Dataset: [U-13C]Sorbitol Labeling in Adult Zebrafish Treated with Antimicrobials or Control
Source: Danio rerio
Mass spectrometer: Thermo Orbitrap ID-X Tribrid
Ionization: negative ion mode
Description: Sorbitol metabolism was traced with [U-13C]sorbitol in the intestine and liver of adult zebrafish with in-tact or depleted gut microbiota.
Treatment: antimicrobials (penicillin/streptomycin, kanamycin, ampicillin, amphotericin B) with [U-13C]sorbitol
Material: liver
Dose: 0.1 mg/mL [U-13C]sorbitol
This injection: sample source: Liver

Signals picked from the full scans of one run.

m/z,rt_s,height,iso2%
185.009,220,6.7e3,-
147.030,220,3.6e3,-
303.083,221,9.4e3,-
243.062,221,4.1e4,-
118.993,221,1.1e4,-
279.039,221,8.3e3,-
537.234,221,3.3e3,-
173.423,221,3.1e3,-
116.035,221,2.8e3,-
120.038,222,2.6e4,-
116.934,222,4.0e3,-
143.021,222,2.7e3,-
114.936,223,6.3e3,-
122.025,223,2.9e3,-
141.020,223,7.4e3,-
131.071,224,1.1e4,-
134.866,224,2.9e3,-
73.030,226,5.3e4,-
121.039,227,4.1e3,-
68.996,229,3.2e4,-
99.009,229,3.9e3,-
157.050,230,3.4e3,-
114.936,230,6.9e3,-
82.041,230,5.6e3,-
164.002,231,3.2e3,-
134.895,232,2.4e4,-
151.043,232,5.7e3,-
183.992,232,2.7e3,-
89.024,233,6.7e4,-
120.038,233,2.6e4,-
118.993,233,1.2e4,-
87.003,233,4.4e3,-
92.025,233,4.0e3,-
111.020,233,3.5e3,-
358.133,233,3.0e3,-
99.009,234,4.9e3,-
173.082,235,1.3e4,-
357.101,235,9.2e3,-
147.030,235,3.8e3,-
134.865,235,2.7e3,-
141.020,235,7.2e3,-
114.936,235,3.4e3,-
327.072,235,3.1e3,-
156.991,236,1.7e4,-
156.998,236,5.2e3,-
146.969,236,3.8e3,-
141.020,237,7.8e3,-
87.045,237,6.6e3,-
121.031,237,4.2e3,-
124.040,237,3.6e3,-
131.035,238,7.4e3,-
111.009,238,3.2e3,-
126.031,238,2.9e3,-
223.020,238,2.7e3,-
133.050,238,2.7e3,-
115.077,240,2.8e3,-
71.014,241,7.8e4,-
130.087,241,1.8e4,-
87.045,241,3.6e3,-
94.981,243,7.8e4,-
76.970,243,5.9e3,-
102.056,244,2.8e3,-
141.020,245,7.2e3,-
114.936,245,6.8e3,-
166.054,246,4.2e3,-
226.996,247,1.9e4,30
99.009,247,8.9e3,-
71.015,247,5.6e3,-
139.037,248,5.0e3,-
163.061,249,3.0e3,-
141.020,250,7.4e3,-
87.004,250,3.5e3,-
98.025,250,3.0e3,-
166.054,250,2.9e3,-
299.096,251,3.8e3,-
134.895,253,2.5e4,-
151.043,253,5.0e3,-
114.936,253,6.7e3,-
121.031,253,3.5e3,-
126.905,254,7.9e3,-
169.098,255,5.4e3,-
343.022,255,3.7e3,-
96.970,256,3.3e3,-
120.038,256,2.7e4,-
147.030,256,3.3e3,-
258.044,257,5.5e4,3
114.936,257,7.0e3,-
255.018,258,5.5e3,-
129.092,258,2.9e3,-
128.035,258,1.2e4,-
117.056,258,2.7e3,-
75.009,259,5.3e3,-
243.899,259,5.1e3,-
143.991,259,1.4e4,-
161.913,260,1.7e4,-
244.897,260,4.5e3,-
128.010,260,3.1e3,-
187.025,261,2.0e4,-
200.052,261,3.4e3,-
147.963,261,2.7e3,-
231.943,261,2.0e4,-
225.926,261,1.2e4,-
162.940,261,9.3e3,-
316.921,261,7.2e3,-
273.076,261,5.7e3,-
177.908,261,3.1e3,-
112.052,262,2.0e4,8
151.043,262,5.9e3,-
209.949,262,6.3e4,8
71.014,262,2.9e3,-
148.970,263,3.7e3,-
147.066,264,1.0e4,-
356.172,264,3.6e3,-
334.133,264,2.9e3,-
120.038,264,2.9e4,-
112.999,264,8.7e3,-
114.936,264,7.3e3,-
173.423,264,3.0e3,-
118.993,267,1.0e4,-
389.091,267,3.7e3,-
236.005,267,1.6e4,-
147.030,269,3.3e3,-
201.025,269,2.9e3,-
75.009,269,3.1e3,-
102.056,269,3.1e3,-
141.020,270,7.2e3,-
114.019,270,2.9e3,-
173.423,270,3.0e3,-
121.031,271,3.5e3,-
78.959,271,3.1e3,-
250.995,272,4.6e3,-
106.041,272,3.6e3,-
161.913,272,3.0e3,-
130.051,273,4.3e3,-
127.897,273,2.9e3,-
117.019,273,4.6e3,-
99.008,273,4.6e3,-
253.031,273,3.5e3,-
125.024,274,3.0e3,-
94.981,275,3.8e4,-
168.013,275,3.6e3,-
147.030,275,5.0e3,-
116.035,275,3.3e3,-
281.099,276,8.1e4,-
119.947,276,4.5e3,-
120.038,277,2.5e4,-
141.020,277,6.4e3,-
263.023,277,6.4e3,-
214.021,277,5.6e3,-
228.993,277,5.2e3,-
101.061,277,3.7e3,-
112.987,278,5.7e3,-
76.970,278,3.3e3,-
179.067,278,6.1e3,-
166.054,278,3.5e3,-
151.026,279,5.6e4,-
226.996,279,1.5e4,-
254.080,279,7.4e3,28
173.009,279,2.7e3,-
88.040,279,1.0e4,-
141.020,279,7.2e3,-
114.936,279,6.6e3,-
99.009,279,6.6e3,-
132.868,279,5.6e3,-
127.001,279,3.3e3,-
172.958,279,2.8e3,-
117.056,280,5.4e3,-
147.030,280,5.2e3,-
174.956,281,5.5e3,-
133.050,281,2.8e3,-
102.056,281,2.4e4,-
152.048,281,6.6e3,-
173.424,281,3.0e3,-
144.038,281,2.7e3,-
157.123,282,2.9e4,-
165.019,282,1.7e4,-
99.045,282,1.0e4,-
154.045,282,2.7e3,-
117.056,282,2.6e3,-
99.009,282,5.7e3,-
75.009,282,4.2e3,-
116.072,284,3.0e3,-
176.098,285,3.8e3,-
147.030,285,3.4e3,-
113.000,285,2.9e3,-
171.027,285,1.7e4,-
206.105,285,3.7e3,-
174.002,285,3.4e3,-
177.098,286,3.8e3,-
206.103,287,5.7e3,-
146.983,287,2.9e3,-
102.057,288,3.1e3,-
99.046,288,2.8e3,-
92.034,288,1.2e4,-
171.029,288,1.1e4,-
83.025,288,5.7e3,-
218.105,289,8.3e3,-
196.028,289,5.1e3,-
201.040,290,7.2e3,-
87.009,291,2.0e4,-
357.106,291,5.0e3,-
283.266,291,4.7e3,-
92.035,292,1.2e4,-
179.058,292,3.8e3,-
196.030,292,2.8e3,-
179.056,293,7.9e3,-
201.038,293,1.2e4,-
186.047,293,6.3e3,-
143.036,295,7.4e3,-
210.090,295,4.9e3,-
135.027,295,2.7e3,-
210.088,295,8.1e3,-
73.030,295,7.3e3,-
90.029,295,5.4e3,-
94.981,295,4.5e3,-
123.903,296,4.6e3,-
188.045,296,2.9e3,-
88.041,296,2.9e3,-
186.046,297,1.1e4,-
164.073,297,7.6e3,-
89.052,297,4.4e3,-
89.009,298,4.7e3,-
181.050,298,4.4e3,-
89.010,299,3.3e3,-
89.019,299,3.2e3,-
99.009,300,2.8e3,-
119.948,300,2.7e3,-
243.012,300,2.6e3,-
112.052,301,5.6e3,-
143.035,301,1.4e4,-
165.075,304,7.3e3,-
145.014,304,3.0e3,-
151.043,304,2.7e3,-
180.031,305,2.7e3,-
123.902,305,2.8e4,-
160.061,305,8.1e3,-
177.040,305,3.6e3,-
248.975,306,4.8e3,-
118.993,307,4.3e3,-
156.998,307,3.2e3,-
130.090,307,9.5e3,-
134.895,308,1.4e4,-
130.090,308,6.5e3,-
136.892,308,3.5e3,-
95.025,308,3.0e3,-
130.091,308,2.8e3,-
96.970,308,2.8e3,-
134.866,308,3.7e3,-
135.971,308,2.7e3,-
115.041,308,2.6e3,-
114.936,309,8.3e3,-
187.025,309,3.8e3,-
130.085,309,2.7e3,-
187.026,310,3.1e3,-
151.040,311,9.1e3,-
141.019,311,8.0e3,-
118.993,312,1.0e4,-
119.947,312,9.1e3,-
143.991,312,4.0e3,-
101.061,312,3.0e3,-
156.998,313,3.0e3,-
162.982,314,3.5e4,-
118.993,315,1.0e4,-
87.003,315,4.3e3,-
173.424,315,3.1e3,-
199.038,316,4.6e4,-
147.946,316,4.7e3,-
76.970,316,3.5e3,-
116.935,316,3.7e3,-
157.123,317,3.1e4,-
134.865,317,4.7e3,-
114.936,318,1.0e4,-
135.045,318,2.7e3,-
119.037,318,1.4e4,-
149.045,318,8.9e3,7
201.025,318,4.8e3,-
179.046,318,3.9e3,-
109.041,318,3.3e3,-
82.041,318,3.1e3,-
120.038,319,2.9e4,-
152.002,319,5.4e3,-
146.969,319,3.4e3,-
223.020,319,3.3e3,-
154.087,319,2.8e3,-
217.003,320,3.2e4,-
121.029,320,8.2e3,-
144.066,320,3.1e3,-
103.040,321,5.1e4,-
283.078,321,4.7e3,-
301.057,321,1.5e4,-
132.868,321,8.6e3,-
353.162,321,5.7e3,-
346.133,321,3.4e3,-
125.900,322,1.4e4,-
116.035,322,9.0e3,-
308.117,322,5.3e3,-
151.043,322,4.1e3,-
147.030,322,3.6e3,-
127.001,323,1.5e4,-
189.077,323,6.6e3,-
281.248,323,2.7e3,-
189.077,324,8.0e3,-
256.044,324,4.0e3,-
114.019,324,2.7e3,-
133.050,324,2.6e3,-
127.076,324,4.3e4,-
111.020,324,4.9e3,-
145.014,324,2.6e3,-
124.991,325,5.1e4,-
121.031,325,2.5e4,-
129.019,325,6.0e3,-
318.102,325,3.0e3,-
199.097,325,3.2e3,-
191.107,325,2.7e3,-
143.108,326,5.7e3,-
191.019,327,5.4e3,-
111.020,327,3.7e3,-
76.970,327,2.7e3,-
155.005,327,2.6e3,-
114.936,328,1.1e4,-
151.043,328,3.8e3,-
78.959,328,2.8e3,-
120.038,328,2.5e4,-
145.051,328,1.2e4,-
242.078,328,3.9e3,-
209.969,328,3.5e3,-
166.054,328,3.4e3,-
102.056,328,3.1e3,-
121.031,329,7.4e4,-
254.982,329,2.4e4,5
106.041,329,3.9e3,-
109.040,329,3.4e3,-
88.004,330,4.8e3,-
125.899,330,3.4e3,-
147.030,330,4.9e3,-
88.041,330,2.9e3,-
133.015,331,1.4e4,-
144.030,331,3.6e3,-
174.934,331,3.0e3,-
78.959,332,4.2e3,-
213.037,333,3.1e3,-
208.000,334,3.0e3,-
133.016,335,3.0e4,-
151.039,335,9.0e3,-
186.018,335,7.1e3,-
306.101,335,4.4e3,-
126.031,335,3.8e3,-
301.092,335,3.2e3,-
129.092,335,2.8e3,-
171.139,335,2.6e3,-
232.045,336,7.9e3,-
156.001,336,7.1e3,-
102.056,336,5.5e3,-
208.002,336,2.6e3,-
187.097,337,2.2e4,-
164.042,337,3.3e3,-
94.981,338,6.2e4,-
138.987,339,6.5e3,-
76.970,339,3.1e3,-
105.017,339,6.4e4,-
116.928,339,6.6e3,-
166.054,339,4.1e3,-
83.026,339,3.0e3,-
165.038,340,5.2e3,-
104.021,341,1.9e4,-
270.101,341,1.3e4,-
147.030,341,4.9e3,-
151.061,341,4.7e3,-
102.056,341,7.5e3,-
76.970,341,5.2e3,-
73.030,342,5.4e4,-
75.009,342,2.2e4,-
140.994,342,3.8e3,-
159.066,342,3.6e3,-
120.035,342,2.1e4,-
156.998,342,4.9e3,-
168.013,342,4.0e3,-
134.866,342,3.5e3,-
146.046,343,1.8e4,-
181.048,343,5.8e3,-
256.236,343,4.5e3,-
195.027,343,3.3e3,-
156.005,343,3.3e3,-
74.025,343,3.1e3,-
73.030,344,5.2e4,-
179.056,344,6.1e3,-
99.020,344,3.3e3,-
173.424,344,2.6e3,-
160.935,345,6.3e3,-
295.191,345,3.2e3,-
196.066,345,8.8e3,-
218.054,345,3.0e3,-
240.012,346,3.3e3,-
135.030,347,3.8e3,-
110.072,347,2.5e4,-
415.135,347,6.7e3,-
134.072,347,3.4e3,-
240.013,347,2.7e3,-
393.153,348,3.5e4,2
154.062,348,3.1e4,-
